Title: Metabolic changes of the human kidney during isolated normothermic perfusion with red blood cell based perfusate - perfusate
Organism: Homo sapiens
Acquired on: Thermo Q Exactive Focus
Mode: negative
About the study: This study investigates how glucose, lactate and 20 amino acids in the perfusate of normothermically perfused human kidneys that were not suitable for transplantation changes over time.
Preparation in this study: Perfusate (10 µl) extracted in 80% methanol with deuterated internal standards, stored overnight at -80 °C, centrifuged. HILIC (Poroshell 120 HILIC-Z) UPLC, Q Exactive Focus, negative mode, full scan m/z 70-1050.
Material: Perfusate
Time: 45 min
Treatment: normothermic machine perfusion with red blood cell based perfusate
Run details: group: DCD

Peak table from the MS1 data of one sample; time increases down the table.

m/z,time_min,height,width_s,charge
89.048,5.42,2.9e5,3,-
158.956,5.42,1.0e5,259,-
89.006,5.42,5.9e4,6,-
89.042,5.43,7.4e4,7,-
150.075,5.43,4.7e4,103,-
207.048,5.43,3.3e4,8,-
258.997,5.43,5.0e4,33,-
151.042,5.43,4.5e4,10,-
378.106,5.44,4.4e4,7,-
235.120,5.45,6.4e4,253,-
289.986,5.45,4.0e4,13,-
161.914,5.45,2.3e5,138,-
114.024,5.45,6.6e4,3,-
71.014,5.45,4.6e4,10,-
255.994,5.45,3.8e4,26,-
275.026,5.45,3.4e4,28,-
148.980,5.46,1.6e5,66,-
172.088,5.46,1.3e5,385,-
159.076,5.46,9.1e4,272,-
191.055,5.46,7.4e4,31,-
282.252,5.46,4.2e4,12,-
373.964,5.46,3.3e4,41,-
182.066,5.47,2.4e5,34,-
202.041,5.47,1.4e5,38,-
214.946,5.47,1.4e5,48,-
186.973,5.47,7.9e4,12,-
292.924,5.47,4.8e4,36,-
377.113,5.48,7.9e4,40,-
126.998,5.48,4.5e4,34,-
105.019,5.48,4.3e4,12,-
213.004,5.48,8.8e4,56,-
276.135,5.48,6.4e4,29,-
131.062,5.48,4.4e4,101,-
224.104,5.48,3.7e4,16,-
118.927,5.48,3.6e4,3,-
89.048,5.50,2.8e5,3,-
174.002,5.50,2.6e5,72,-
251.115,5.50,8.7e4,47,-
89.007,5.50,6.3e4,3,-
187.112,5.50,6.0e4,4,-
